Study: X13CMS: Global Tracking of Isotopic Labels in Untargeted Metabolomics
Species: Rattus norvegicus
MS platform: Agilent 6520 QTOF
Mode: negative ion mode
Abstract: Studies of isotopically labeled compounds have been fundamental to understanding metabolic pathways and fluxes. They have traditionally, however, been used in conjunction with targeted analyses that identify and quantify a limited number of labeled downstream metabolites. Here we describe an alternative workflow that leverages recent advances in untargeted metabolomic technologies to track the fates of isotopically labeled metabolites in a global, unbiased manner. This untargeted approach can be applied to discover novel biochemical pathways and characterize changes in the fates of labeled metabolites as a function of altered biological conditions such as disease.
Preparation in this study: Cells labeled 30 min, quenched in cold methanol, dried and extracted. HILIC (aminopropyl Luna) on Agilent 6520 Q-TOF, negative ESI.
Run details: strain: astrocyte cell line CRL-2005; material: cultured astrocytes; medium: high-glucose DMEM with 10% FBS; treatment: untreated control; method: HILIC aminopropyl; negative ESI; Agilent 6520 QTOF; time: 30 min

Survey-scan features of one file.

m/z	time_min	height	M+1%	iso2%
243.026	3.22	6.2e3	-	-
225.076	3.23	2.5e3	-	-
251.128	3.25	1.4e4	15	-
427.148	3.25	3.0e3	-	-
270.046	3.26	2.7e3	-	-
152.060	3.29	6.0e3	-	-
519.225	3.29	5.8e3	-	-
289.108	3.29	2.5e3	-	-
294.982	3.29	2.5e3	-	-
467.297	3.33	5.2e3	34	-
180.061	3.33	3.2e3	-	-
87.009	3.34	5.9e3	-	-
557.253	3.34	4.3e3	40	-
523.233	3.34	3.4e3	-	-
307.157	3.36	5.7e3	21	-
395.151	3.36	3.5e3	33	-
600.278	3.36	3.2e3	-	-
521.235	3.36	2.8e3	-	-
166.062	3.37	2.8e3	-	-
225.072	3.37	2.6e3	-	-
212.065	3.39	3.4e3	-	-
113.020	3.40	9.2e3	-	-
348.127	3.40	3.7e3	-	-
120.029	3.42	8.3e3	-	-
74.024	3.42	8.0e3	-	-
337.185	3.42	4.8e3	-	-
351.101	3.44	3.8e3	-	-
184.071	3.44	2.5e3	-	-
123.047	3.45	1.2e4	-	-
148.952	3.45	3.2e3	-	-
237.112	3.45	2.9e3	-	-
239.071	3.45	2.4e3	-	-
307.161	3.47	6.5e3	-	-
154.065	3.47	6.1e3	-	-
98.949	3.51	5.8e3	-	-
136.051	3.51	3.3e3	-	-
267.069	3.54	5.8e3	-	-
233.045	3.54	4.8e3	-	-
291.195	3.54	3.8e3	-	-
234.082	3.54	2.4e3	-	-
511.226	3.56	6.1e3	32	-
145.030	3.56	4.6e3	-	-
244.984	3.56	3.8e3	-	-
375.128	3.58	4.7e3	-	-
275.164	3.59	3.5e3	-	-
427.144	3.59	2.8e3	-	-
582.346	3.59	2.7e3	-	-
272.081	3.59	2.5e3	-	-
195.082	3.61	1.3e4	10	-
276.066	3.62	9.5e3	-	-
251.043	3.62	5.7e3	-	-
556.310	3.62	3.5e3	-	-
270.049	3.62	3.0e3	-	-
235.053	3.64	3.9e3	-	-
209.066	3.65	1.1e4	-	-
255.088	3.65	4.2e3	-	-
275.098	3.65	2.6e3	-	-
99.006	3.67	4.4e3	-	-
323.168	3.69	5.3e3	-	-
353.192	3.69	3.0e3	-	-
202.071	3.70	2.5e3	-	-
135.064	3.73	1.1e4	-	-
277.180	3.73	5.0e3	-	-
56.996	3.75	5.8e3	-	-
233.049	3.76	5.3e3	-	-
324.083	3.78	5.3e3	-	-
333.275	3.79	3.5e3	-	-
188.938	3.79	2.4e3	-	-
215.037	3.81	1.4e4	13	-
288.105	3.81	8.6e3	-	-
233.044	3.84	6.1e3	-	-
351.102	3.84	6.0e3	-	-
194.989	3.86	6.2e3	-	-
231.034	3.86	3.2e3	-	-
311.291	3.87	1.2e4	27	-
201.051	3.87	3.8e3	-	-
598.272	3.87	2.6e3	-	-
100.985	3.89	6.0e3	-	-
122.966	3.89	3.2e3	-	-
227.077	3.89	2.9e3	-	-
247.056	3.90	4.5e3	-	-
325.074	3.90	3.3e3	-	-
326.087	3.92	2.6e3	-	-
309.156	3.94	5.7e3	-	-
203.050	3.94	3.4e3	-	-
176.986	3.94	2.7e3	-	-
554.330	3.97	2.7e3	-	-
233.044	4.00	5.4e3	-	-
233.077	4.00	4.1e3	-	-
94.004	4.01	2.8e3	-	-
282.107	4.03	4.2e3	-	-
310.279	4.03	3.8e3	-	-
331.260	4.06	3.2e3	-	-
265.045	4.08	6.6e3	-	-
298.073	4.08	2.8e3	-	-
299.251	4.09	2.8e3	-	-
281.034	4.11	5.4e3	-	-
555.236	4.11	3.1e3	-	-
221.061	4.11	2.9e3	-	-
433.314	4.11	2.8e3	-	-
279.036	4.12	1.3e4	-	-
306.055	4.12	1.3e4	17	-
313.163	4.12	3.7e3	-	-
308.264	4.14	3.5e3	-	-
342.243	4.14	2.6e3	-	-
297.273	4.15	5.4e3	-	-
217.020	4.15	3.3e3	-	-
260.113	4.15	2.7e3	-	-
304.087	4.15	2.6e3	-	-
230.995	4.17	1.2e4	-	-
251.094	4.18	5.5e3	-	-
232.992	4.18	4.2e3	-	-
295.135	4.18	3.5e3	-	-
194.066	4.18	3.4e3	-	-
239.075	4.18	2.9e3	-	-
295.260	4.22	8.2e3	-	-
483.356	4.22	7.7e3	-	-
329.248	4.22	7.6e3	-	-
477.337	4.23	9.3e3	-	-
254.093	4.23	6.0e3	-	-
328.231	4.23	5.2e3	-	-
157.006	4.23	3.8e3	-	-
293.241	4.23	2.8e3	-	-
248.987	4.25	7.1e3	-	-
305.244	4.28	1.1e4	-	-
163.059	4.28	8.2e3	-	-
297.268	4.28	3.7e3	-	-
199.008	4.28	3.6e3	-	-
381.245	4.29	5.4e3	-	-
641.564	4.31	5.6e3	-	-
469.339	4.31	4.4e3	-	-
527.327	4.33	9.7e3	-	-
509.344	4.33	6.4e3	-	-
181.016	4.33	5.9e3	-	-
244.064	4.33	5.4e3	-	-
497.335	4.33	4.6e3	-	-
528.323	4.33	4.1e3	-	-
286.100	4.34	4.2e3	-	-
303.084	4.36	1.4e4	-	-
449.342	4.36	9.8e3	-	-
225.093	4.36	9.1e3	-	-
365.259	4.36	7.3e3	-	-
367.242	4.36	4.5e3	-	-
264.097	4.36	3.2e3	-	-
495.329	4.37	6.5e3	-	-
447.326	4.39	3.8e3	-	-
233.063	4.40	4.7e3	-	-
183.073	4.40	4.2e3	-	-
380.250	4.42	1.2e4	-	-
113.019	4.42	6.6e3	-	-
403.300	4.45	9.7e3	-	-
163.004	4.45	4.7e3	-	-
431.072	4.47	1.2e4	23	-
565.513	4.47	7.7e3	-	-
171.101	4.48	4.6e3	-	-
107.049	4.50	9.0e3	-	-
157.003	4.50	3.7e3	-	-
566.516	4.51	3.4e3	-	-
99.006	4.54	3.4e3	-	-
157.120	4.54	3.3e3	-	-
265.042	4.56	4.0e3	-	-
378.279	4.56	3.5e3	-	-
233.062	4.58	5.2e3	-	-
171.133	4.58	2.5e3	-	-
134.972	4.61	4.0e3	-	-
286.101	4.61	3.9e3	-	-
277.207	4.61	3.2e3	-	-
203.000	4.62	1.3e4	-	-
227.198	4.62	3.6e3	-	-
83.024	4.64	3.1e3	-	-
145.033	4.64	2.6e3	-	-
176.983	4.65	2.8e3	-	-
156.999	4.67	3.7e3	-	-
271.229	4.69	7.0e3	-	-
174.986	4.70	3.4e3	-	-
223.079	4.72	6.8e3	-	-
833.507	4.72	3.6e3	-	-
862.542	4.72	3.4e3	-	-
268.233	4.73	1.3e4	-	-
154.061	4.73	4.9e3	-	-
887.549	4.76	5.1e3	-	-
226.082	4.76	5.0e3	-	-
537.482	4.78	5.1e3	-	-
226.016	4.79	5.2e3	-	-
351.124	4.87	6.7e3	-	-
481.312	4.89	9.2e3	-	-
533.448	4.89	5.2e3	-	-
467.299	4.91	6.9e3	-	-
337.231	4.94	1.1e4	-	-
277.212	4.95	7.3e3	-	-
311.289	4.95	5.2e3	-	-
509.450	4.97	1.1e4	-	-
353.211	4.97	8.5e3	-	-
144.990	4.98	7.3e3	-	-
156.002	5.06	4.1e3	-	-
457.273	5.08	7.7e3	-	-
349.217	5.08	7.0e3	-	-
884.528	5.11	6.7e3	-	-
265.137	5.12	3.8e3	-	-
449.191	5.14	7.8e3	-	-
